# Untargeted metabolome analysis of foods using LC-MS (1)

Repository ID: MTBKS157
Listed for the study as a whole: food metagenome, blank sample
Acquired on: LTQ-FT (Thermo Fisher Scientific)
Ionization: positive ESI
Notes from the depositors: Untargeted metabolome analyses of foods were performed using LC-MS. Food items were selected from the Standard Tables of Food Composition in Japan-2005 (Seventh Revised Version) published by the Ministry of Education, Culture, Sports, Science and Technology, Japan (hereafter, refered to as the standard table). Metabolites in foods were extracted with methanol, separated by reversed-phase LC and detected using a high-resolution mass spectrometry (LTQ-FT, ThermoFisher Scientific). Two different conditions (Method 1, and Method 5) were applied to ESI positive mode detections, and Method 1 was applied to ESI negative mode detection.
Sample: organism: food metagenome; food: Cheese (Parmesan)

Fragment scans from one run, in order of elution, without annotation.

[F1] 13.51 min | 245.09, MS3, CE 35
238.2104 | 6
210.2874 | 16
173.9764 | 7
173.0545 | 100
101.3760 | 8

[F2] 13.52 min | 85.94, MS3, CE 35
68.9050 | 100

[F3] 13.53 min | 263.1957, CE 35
246.0674 | 3
245.1868 | 100
235.0614 | 7
231.2487 | 2
227.9862 | 14
226.9073 | 6
222.2011 | 7
219.2608 | 25
217.1765 | 15
201.8232 | 3
200.8790 | 2
191.1394 | 17
173.8965 | 7
172.9382 | 72
135.9826 | 2
131.9230 | 36
123.9006 | 4
85.1062 | 5

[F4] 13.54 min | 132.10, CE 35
85.9352 | 100

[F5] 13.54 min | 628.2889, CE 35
610.1312 | 54
605.4689 | 8
599.2794 | 6
590.0598 | 9
582.5035 | 8
570.4274 | 28
555.4445 | 13
532.4835 | 23
499.1285 | 38
498.0356 | 40
497.0191 | 92
479.1108 | 18
477.0787 | 100
476.1235 | 22
450.3103 | 6
436.1800 | 7
370.3484 | 7
286.2456 | 9

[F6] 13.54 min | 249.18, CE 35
232.0990 | 15
230.9837 | 100
213.0631 | 2
205.0733 | 7
204.2612 | 2
186.9440 | 7
176.9427 | 8
160.0218 | 5
141.9959 | 4
133.9168 | 9
132.9207 | 7

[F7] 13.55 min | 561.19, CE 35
544.2798 | 2
543.2432 | 60
525.0632 | 2
489.3608 | 70
472.4374 | 2
471.2421 | 100
453.2137 | 6
432.1230 | 3
412.1859 | 3
358.2125 | 28
340.3380 | 3
268.0857 | 15
244.1332 | 3

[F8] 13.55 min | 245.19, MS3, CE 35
227.0992 | 7
202.4567 | 4
201.0026 | 4
197.1351 | 3
181.2233 | 14
174.3121 | 6
172.9738 | 100

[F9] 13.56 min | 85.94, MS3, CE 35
68.8775 | 100

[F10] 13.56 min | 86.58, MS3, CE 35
68.8724 | 100

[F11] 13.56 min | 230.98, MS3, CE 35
213.2044 | 8
203.2125 | 9
187.0450 | 100
184.6560 | 4
158.9723 | 59
147.3851 | 20
141.9347 | 15
133.9426 | 96
117.0190 | 27

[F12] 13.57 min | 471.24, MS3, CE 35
268.0429 | 100
250.2583 | 5
244.0801 | 47
209.0293 | 4
208.1938 | 5
189.9879 | 4

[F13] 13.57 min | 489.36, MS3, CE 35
471.2437 | 100
388.2363 | 37
286.2347 | 5
268.0783 | 6

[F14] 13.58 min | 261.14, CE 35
252.7253 | 3
244.2207 | 12
243.0268 | 46
229.1454 | 6
226.1753 | 2
220.0174 | 14
217.0521 | 8
215.2256 | 4
213.1115 | 8
197.8853 | 7
197.1942 | 10
147.9530 | 90
131.9894 | 100
130.0156 | 17
129.0638 | 7
86.0103 | 14
84.0785 | 4

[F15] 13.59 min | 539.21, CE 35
521.1649 | 100
431.0453 | 6
410.0582 | 2
336.0338 | 6
318.0488 | 13
210.1530 | 3
203.9765 | 5

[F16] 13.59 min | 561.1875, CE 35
543.3346 | 44
489.2824 | 73
472.3876 | 3
471.2538 | 100
453.3126 | 5
432.2192 | 3
431.3378 | 3
369.2308 | 3
358.1395 | 29
268.0416 | 15
244.0807 | 3

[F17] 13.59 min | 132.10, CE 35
86.0056 | 100

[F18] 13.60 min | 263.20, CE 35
254.1010 | 9
246.2789 | 20
245.1610 | 100
228.1237 | 5
227.1512 | 11
221.9550 | 40
217.9706 | 3
216.8353 | 7
198.9088 | 3
191.0246 | 11
173.0400 | 25
147.1475 | 2
146.0950 | 11
132.0501 | 53
130.1190 | 5
118.0486 | 2

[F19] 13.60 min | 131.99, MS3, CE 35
86.0237 | 100

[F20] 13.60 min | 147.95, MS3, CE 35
130.0167 | 100
101.8654 | 7

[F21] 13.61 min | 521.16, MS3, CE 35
504.4323 | 5
430.6858 | 16
413.1442 | 50
372.0952 | 21
371.2073 | 41
354.3376 | 28
353.1195 | 11
331.4583 | 8
318.1454 | 100
312.0789 | 19
294.2399 | 13
266.3525 | 4
227.9159 | 27
210.0899 | 88
204.0250 | 84
185.9303 | 10
167.8493 | 18
149.8543 | 4

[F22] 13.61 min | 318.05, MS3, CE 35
258.0563 | 3
228.0098 | 100
209.8348 | 12
186.0900 | 2
168.7916 | 9
168.0274 | 73
149.9058 | 5
125.9540 | 15
109.0146 | 7
107.9228 | 3

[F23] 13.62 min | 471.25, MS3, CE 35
443.2924 | 6
430.3863 | 3
411.4146 | 2
369.2863 | 3
268.7943 | 2
268.0210 | 100
252.2149 | 3
250.1168 | 13
244.0331 | 45
225.9972 | 14
224.0411 | 2
209.1095 | 6
208.1406 | 4
147.8813 | 3

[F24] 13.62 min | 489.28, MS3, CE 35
471.3223 | 100
429.3314 | 3
388.2589 | 55
369.1971 | 3
286.1078 | 7
268.0562 | 13
226.0207 | 2

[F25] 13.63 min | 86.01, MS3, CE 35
68.8728 | 100

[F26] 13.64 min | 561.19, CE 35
543.2638 | 32
489.2943 | 67
471.2532 | 100
453.1192 | 4
431.2513 | 2
369.4288 | 2
358.2291 | 32
268.1521 | 16
244.1164 | 3

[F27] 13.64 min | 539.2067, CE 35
521.1092 | 100
431.0883 | 6
413.2404 | 2
410.0849 | 6
371.1697 | 2
336.0396 | 8
318.2310 | 11
210.1991 | 4
204.1355 | 5

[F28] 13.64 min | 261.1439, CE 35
244.2324 | 8
243.0561 | 11
219.9810 | 13
217.2239 | 5
215.0453 | 4
212.9427 | 7
196.9787 | 3
196.1192 | 2
184.9390 | 5
148.0089 | 23
132.0433 | 100
129.9505 | 5
129.1707 | 3
117.8509 | 2
86.0756 | 5

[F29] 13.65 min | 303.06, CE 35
285.2190 | 2
173.9567 | 100

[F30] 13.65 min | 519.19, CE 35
502.2850 | 2
501.2325 | 100
459.2467 | 4
447.2386 | 88
429.2011 | 62
421.4273 | 4
418.1423 | 3
411.5021 | 3
410.8914 | 5
390.1932 | 4
388.2390 | 5
369.0871 | 2
357.1779 | 2
316.2110 | 36
298.2424 | 13
284.9102 | 3
244.2522 | 3
226.1894 | 8

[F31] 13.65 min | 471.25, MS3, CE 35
453.3858 | 5
430.2382 | 6
369.2640 | 2
268.2146 | 100
250.1694 | 15
244.1259 | 48
226.1101 | 8
209.1377 | 3

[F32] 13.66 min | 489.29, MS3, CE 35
472.1652 | 2
471.2020 | 100
429.2400 | 2
388.2784 | 45
286.2001 | 10
268.1128 | 10
244.0729 | 3
226.1014 | 4

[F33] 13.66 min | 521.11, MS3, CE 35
431.1180 | 22
413.2045 | 35
395.5554 | 4
372.1974 | 20
371.1971 | 19
354.2360 | 36
353.1602 | 28
336.3090 | 4
334.7571 | 5
318.0884 | 100
312.2089 | 10
294.0994 | 9
246.1635 | 3
228.0071 | 26
210.0486 | 66
204.0623 | 56
167.8602 | 23
149.9252 | 3

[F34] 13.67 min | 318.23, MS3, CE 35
227.9533 | 100
210.0002 | 4
168.0740 | 39
126.0473 | 9

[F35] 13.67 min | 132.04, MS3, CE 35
85.9794 | 100
84.3550 | 6
64.7577 | 5

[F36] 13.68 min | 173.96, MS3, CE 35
161.8907 | 66
156.0778 | 100
119.2257 | 59

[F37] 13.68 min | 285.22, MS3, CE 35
268.2995 | 100
257.0284 | 38
241.0232 | 28
240.0543 | 30
217.0730 | 44
165.9858 | 16
109.9537 | 12

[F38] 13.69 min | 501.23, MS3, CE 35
441.3033 | 3
438.9754 | 2
430.5185 | 4
429.2949 | 69
411.2848 | 100
393.2101 | 2
351.2778 | 23
298.1973 | 55
244.1868 | 10
226.1693 | 5
207.9201 | 4

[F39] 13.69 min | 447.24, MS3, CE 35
429.2015 | 100
387.3257 | 3
381.0573 | 2
346.2425 | 43
327.2920 | 3
286.0169 | 2
244.1299 | 10
226.0162 | 15

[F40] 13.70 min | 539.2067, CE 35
521.2164 | 100
431.0895 | 7
410.1162 | 4
336.1358 | 7
318.1241 | 14
210.0272 | 2
204.0335 | 5

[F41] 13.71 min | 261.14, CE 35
246.9157 | 12
244.1733 | 32
242.9719 | 50
230.8726 | 5
228.9101 | 10
219.9037 | 93
213.1028 | 11
201.2370 | 4
197.9335 | 9
192.9196 | 4
188.9903 | 11
188.0498 | 4
184.8749 | 20
148.0276 | 100
132.0888 | 76
130.8278 | 4
130.1282 | 22
129.0783 | 29

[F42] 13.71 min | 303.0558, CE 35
173.9541 | 100

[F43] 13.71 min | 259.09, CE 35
130.0299 | 100

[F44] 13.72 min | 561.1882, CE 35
544.2944 | 11
543.2485 | 37
501.2074 | 2
490.2706 | 28
489.2392 | 88
472.2602 | 30
471.2533 | 100
453.2211 | 4
432.9646 | 4
359.1714 | 6
358.1377 | 37
269.2403 | 4
268.0988 | 22
244.1345 | 5

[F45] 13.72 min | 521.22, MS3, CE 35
431.0204 | 29
413.1715 | 68
372.1647 | 27
371.1392 | 37
354.2197 | 28
353.1492 | 26
318.2462 | 93
317.5604 | 10
312.1402 | 21
294.1592 | 13
246.1065 | 8
228.0215 | 46
214.2010 | 3
210.0660 | 100
204.0961 | 79
186.0917 | 7
168.0272 | 15
150.0798 | 9

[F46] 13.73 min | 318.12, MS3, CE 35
300.2121 | 3
228.0216 | 100
210.0743 | 16
168.0038 | 28
125.9330 | 9
108.0726 | 2

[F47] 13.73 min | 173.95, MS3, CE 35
115.9747 | 100

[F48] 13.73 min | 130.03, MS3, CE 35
83.8717 | 100

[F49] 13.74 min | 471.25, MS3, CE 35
453.0237 | 4
444.3537 | 10
412.2367 | 4
369.3168 | 12
269.1587 | 13
268.0403 | 100
250.1420 | 16
245.2689 | 4
244.1422 | 72
226.0843 | 21
209.1886 | 12
208.4068 | 9
189.9832 | 6

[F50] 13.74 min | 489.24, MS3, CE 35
472.3415 | 24
471.2807 | 100
389.2232 | 6
388.2444 | 53
286.3073 | 8
269.1181 | 4
268.0878 | 11
244.1462 | 2
226.2169 | 5

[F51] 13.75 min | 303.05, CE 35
173.8851 | 100

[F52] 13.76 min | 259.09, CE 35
130.0006 | 100

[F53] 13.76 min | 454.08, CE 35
337.1989 | 3
325.0666 | 100
323.1189 | 2

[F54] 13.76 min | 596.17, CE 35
467.2065 | 100
466.4786 | 9
464.9566 | 5

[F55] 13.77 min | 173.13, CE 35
154.9167 | 12
144.9083 | 14
142.8704 | 5
131.8791 | 5
115.9726 | 100
98.8553 | 7

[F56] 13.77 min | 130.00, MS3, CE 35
101.9320 | 6
83.9055 | 100

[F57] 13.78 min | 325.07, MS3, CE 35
306.9680 | 3
173.9712 | 100

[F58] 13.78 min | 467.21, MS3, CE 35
422.9686 | 100
376.8154 | 18
339.1758 | 46
338.0748 | 31
337.1063 | 65
336.1540 | 5
294.0801 | 15
292.0721 | 58

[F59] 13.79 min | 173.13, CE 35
156.1831 | 25
144.1212 | 32
126.8794 | 100
112.0876 | 20

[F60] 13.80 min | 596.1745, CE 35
467.0299 | 100
465.0303 | 7

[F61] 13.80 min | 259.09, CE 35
241.1221 | 5
130.0181 | 100

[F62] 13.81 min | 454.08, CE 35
337.0296 | 3
325.1162 | 100
323.1032 | 2

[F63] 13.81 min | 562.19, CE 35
544.3160 | 7
543.2529 | 30
501.2687 | 2
490.3122 | 16
489.2704 | 67
472.2900 | 18
471.2873 | 100
453.2790 | 3
433.1968 | 2
369.2643 | 2
359.2062 | 3
358.1658 | 30
268.1111 | 14
244.2269 | 3

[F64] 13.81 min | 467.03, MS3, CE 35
423.1580 | 100
422.5439 | 16
379.1648 | 4
377.1010 | 34
376.3981 | 3
365.5759 | 6
339.2161 | 53
338.2467 | 30
337.3249 | 65
336.6315 | 20
294.1858 | 19
292.0565 | 58

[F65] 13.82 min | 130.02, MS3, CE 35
102.1588 | 6
83.9852 | 100

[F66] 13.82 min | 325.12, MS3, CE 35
281.4950 | 2
173.9214 | 100

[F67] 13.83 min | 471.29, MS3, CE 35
443.1801 | 2
430.3115 | 4
427.4076 | 5
411.2606 | 3
369.1725 | 4
269.1380 | 6
268.0728 | 100
252.0603 | 2
250.0412 | 11
244.0995 | 48
226.2025 | 13
209.1344 | 5
208.1354 | 5
190.0440 | 3

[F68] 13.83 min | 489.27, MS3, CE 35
472.3653 | 19
471.2578 | 100
429.2754 | 4
389.2747 | 6
388.2856 | 43
286.2015 | 9
268.1746 | 17
226.0580 | 3

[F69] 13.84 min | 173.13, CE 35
155.1851 | 24
145.0478 | 10
142.8875 | 22
126.9984 | 100
126.1550 | 20
116.0440 | 72
114.8367 | 5
113.0886 | 2
99.1179 | 4
84.0534 | 4
70.0260 | 7

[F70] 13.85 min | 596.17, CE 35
467.2114 | 100
466.5348 | 12
465.2160 | 6

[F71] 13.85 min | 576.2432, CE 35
540.0105 | 8
538.3351 | 2
529.9193 | 7
526.4228 | 2
512.1257 | 2
487.4786 | 3
479.3012 | 3
447.1258 | 100
445.0782 | 39
437.2600 | 2
425.2561 | 2
316.2537 | 2
299.8637 | 2
272.0715 | 5

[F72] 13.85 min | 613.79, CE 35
595.1565 | 12
576.9144 | 82
569.0949 | 25
566.8567 | 14
556.0705 | 10
553.3441 | 12
549.5114 | 9
548.8712 | 22
523.9686 | 10
523.2559 | 10
485.1741 | 87
484.0964 | 73
483.2607 | 40
482.0883 | 100
465.0226 | 11
368.4058 | 9
309.2189 | 11
177.0245 | 9

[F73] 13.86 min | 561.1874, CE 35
544.2765 | 10
543.3174 | 28
490.4053 | 20
489.2653 | 75
472.2565 | 23
471.2573 | 100
454.1927 | 2
453.1420 | 2
432.9733 | 6
431.1844 | 4
359.2829 | 6
358.1417 | 30
269.1734 | 2
268.0957 | 17
244.1056 | 2

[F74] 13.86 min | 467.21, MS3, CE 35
450.2538 | 2
423.0636 | 100
378.9472 | 5
376.9419 | 10
339.2381 | 39
338.1529 | 27
337.0559 | 45
294.1477 | 15
292.0164 | 36
